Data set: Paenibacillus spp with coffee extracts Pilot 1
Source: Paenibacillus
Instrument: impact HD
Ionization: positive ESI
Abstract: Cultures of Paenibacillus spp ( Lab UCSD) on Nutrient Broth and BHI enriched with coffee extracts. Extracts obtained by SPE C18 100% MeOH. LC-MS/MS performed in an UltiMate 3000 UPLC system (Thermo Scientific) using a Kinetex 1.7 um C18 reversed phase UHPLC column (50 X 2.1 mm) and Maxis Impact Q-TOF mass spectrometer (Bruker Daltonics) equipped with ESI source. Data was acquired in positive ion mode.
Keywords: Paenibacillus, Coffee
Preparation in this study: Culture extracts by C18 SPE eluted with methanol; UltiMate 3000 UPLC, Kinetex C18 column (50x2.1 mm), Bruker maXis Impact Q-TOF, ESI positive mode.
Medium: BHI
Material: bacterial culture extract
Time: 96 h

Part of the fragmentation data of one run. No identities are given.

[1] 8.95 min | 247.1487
high: 124.054
mid: 148.058
low: 166.979 165.086 149.061 125.059 107.024 104.954

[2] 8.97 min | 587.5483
high: 587.547
mid: 519.260
low: 585.526 585.461 584.528 579.927 520.265 437.190 285.003 209.922 196.970 193.063 186.970 184.862 176.986 176.039 156.971 104.955

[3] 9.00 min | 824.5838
high: 811.300 686.442 685.433 670.959 554.373 493.325 438.289 415.928
mid: 822.567 811.560 804.765 786.546 729.009 699.473 641.436 610.087 583.401 570.711 551.698 532.345 532.015 512.665 473.970 467.304 410.259 409.256 377.231 268.983

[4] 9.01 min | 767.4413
high: 686.439 685.437
low: 765.416 745.512 744.844 687.441 616.575 615.575 591.483 519.257 268.978 254.968 228.962 196.969 186.970 104.955 102.091 101.032

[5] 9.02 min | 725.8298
high: 685.436
mid: 686.439
low: 725.830 687.444

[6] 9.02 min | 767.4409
high: 686.438 685.435
mid: 102.090
low: 765.509 765.419 765.223 764.862 745.859 745.177 688.444 687.446 685.364 519.264 437.191 367.100 268.983 254.965 196.970 186.971 172.949 104.954

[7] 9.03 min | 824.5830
high: 729.003 728.499 686.446 685.438 612.409
mid: 816.060 787.040 699.975 670.454 641.931 612.916 609.746 590.396 583.892 532.021 525.352 513.341 493.657 493.317 474.308 473.970 454.963 438.283 435.276 416.267 415.930 409.759 409.260

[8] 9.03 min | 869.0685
high: 826.328 826.076 825.821
mid: 826.820 826.570 825.572
low: 866.588 866.091 865.849 865.603 854.843 851.847 851.327 835.545 832.078 826.251 685.434 519.246 268.980 254.962 228.965 186.966

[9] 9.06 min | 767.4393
high: 686.440 685.436
low: 765.431 764.195 745.180 744.841 725.499 687.441 615.572 520.270 519.258 268.982 235.966 209.919 186.971 176.987 102.091

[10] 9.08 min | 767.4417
high: 686.442 685.436
mid: 102.091
low: 765.413 764.529 764.185 745.512 745.167 744.836 688.441 687.444 615.586 520.268 519.252 268.983 254.963 235.970 228.967 186.970 176.037

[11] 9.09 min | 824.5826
high: 686.443 685.440 513.004
mid: 823.078 822.892 816.173 811.316 788.336 757.521 728.490 725.494 641.427 612.411 583.888 526.350 525.344 512.664 454.963 435.275 415.930 409.263 268.983 254.965 228.963 196.969 186.969 184.865 172.953

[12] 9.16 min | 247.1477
high: 124.053
mid: 148.056
low: 184.863 166.980 165.086 154.040 125.060 107.023 83.020

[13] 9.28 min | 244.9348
high: 124.053
mid: 148.056 80.906
low: 189.088 184.862 165.085 125.058 107.024 104.954 83.019

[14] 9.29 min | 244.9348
high: 124.053
mid: 148.057 80.906
low: 184.864 165.086 149.062 125.058 120.047 107.023 104.954 83.019 82.904

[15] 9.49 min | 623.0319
high: 623.031 540.004
mid: 558.015 477.984 475.986 455.981 415.966 393.962 228.962
low: 541.006 478.982 457.978 413.970 395.958 373.953 353.944 352.938 351.951 331.942 320.928 311.935 309.935 291.924 290.912 289.927 287.930 274.916 269.921

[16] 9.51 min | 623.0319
high: 623.030 540.004
mid: 558.015 477.984 475.990 455.981 415.964 413.970 393.962
low: 541.006 457.980 395.960 373.955 353.944 352.934 351.948 333.938 331.941 311.932 292.908 291.924 290.911 289.926 287.932 269.920 245.918 204.951 125.958

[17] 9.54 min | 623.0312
high: 623.032 540.003
mid: 558.014 477.983 475.988 455.981 393.962
low: 541.006 478.983 457.978 415.964 413.968 391.963 373.953 353.943 351.948 333.938 331.941 329.948 311.934 291.923 289.927 287.931 274.916 269.920 245.918

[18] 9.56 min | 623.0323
high: 623.032 540.004
mid: 558.016 477.985 475.989 455.982 413.969 393.962
low: 541.007 478.983 457.977 415.964 395.956 391.967 373.955 353.946 351.949 333.935 331.942 311.935 309.938 291.924 290.914 289.929 287.932 269.919 248.961 247.916

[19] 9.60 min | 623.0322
high: 623.032 540.003
mid: 558.013 477.984 475.988 455.981 413.971 393.962 331.942
low: 541.006 478.984 457.980 415.964 395.958 373.956 353.944 352.930 351.948 333.936 329.944 311.935 292.907 291.924 290.912 289.927 287.933 274.915 269.919

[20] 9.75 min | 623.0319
high: 623.032 540.003
mid: 558.015 477.984 475.990 455.981 415.965 413.969 393.961
low: 541.007 478.978 457.977 395.959 373.953 353.944 352.935 351.948 349.955 331.942 329.946 311.933 291.923 290.911 289.929 287.933 274.915 269.920 125.958

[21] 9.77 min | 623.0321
high: 623.032 540.003
mid: 558.015 477.984 475.988 455.981 415.963 413.969 393.962
low: 541.007 457.978 411.973 395.958 373.955 353.944 352.935 351.948 349.952 333.937 331.941 329.946 291.923 290.911 289.928 287.932 274.916 269.920 125.958

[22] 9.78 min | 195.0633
high: 150.939 138.035 132.926
mid: 142.923 72.894 70.914
low: 195.063 173.958 168.952 155.944 154.045 148.943 139.038 130.931 129.962 124.076 123.009 114.913 111.949 110.035 109.003 108.922 100.906 98.021 90.908 88.928 83.019 70.020

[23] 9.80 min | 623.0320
high: 623.031 540.003
mid: 558.014 477.984 475.988 455.981 413.970 393.962
low: 541.005 478.982 457.977 415.965 395.958 373.954 353.944 352.933 351.950 333.937 331.942 329.945 311.933 291.924 290.911 289.928 287.933 269.920 245.917 125.958

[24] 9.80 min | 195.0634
high: 150.939 138.035 132.926
mid: 142.923 110.035 72.894 70.914
low: 195.063 173.958 168.952 155.945 154.043 148.943 139.037 130.931 129.961 123.009 114.912 111.949 109.002 100.906 98.023 90.908 88.928 83.019

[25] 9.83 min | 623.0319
high: 623.032 540.003
mid: 558.015 477.985 475.988 455.981 413.969 393.962 331.941
low: 541.007 478.984 457.977 415.964 395.959 373.955 353.945 352.935 351.949 333.935 329.946 309.936 291.923 290.912 289.928 287.932 269.921 247.913 125.958

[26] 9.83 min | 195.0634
high: 150.939 138.035 132.926
mid: 195.064 142.923 110.035 72.894 70.914
low: 173.958 168.952 155.944 154.044 148.944 139.037 131.931 130.930 129.961 123.009 114.913 111.950 109.003 98.022 90.908 88.928 83.019 70.898 70.021

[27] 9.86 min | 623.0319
high: 623.031 540.003
mid: 558.014 477.983 475.989 455.981 413.969 393.961
low: 541.006 457.977 415.964 395.957 391.967 373.953 353.945 352.933 351.949 349.952 333.938 331.941 329.945 311.933 291.924 290.913 289.928 287.932 269.921 125.958

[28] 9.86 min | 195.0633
high: 150.939 138.034 132.926
mid: 195.063 155.945 142.923 123.008 110.035 72.894 70.914
low: 173.959 168.951 154.043 148.943 139.038 130.931 129.961 124.077 114.912 111.949 109.003 108.922 100.905 98.022 90.908 83.019 70.897 70.020

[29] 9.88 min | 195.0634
high: 150.939 138.035 132.926
mid: 195.063 142.923 110.035 72.894 70.914
low: 173.957 168.953 155.945 154.044 151.943 148.943 139.037 130.930 129.962 124.079 123.008 114.912 111.948 109.003 100.906 98.022 90.908 83.019 70.898 70.021
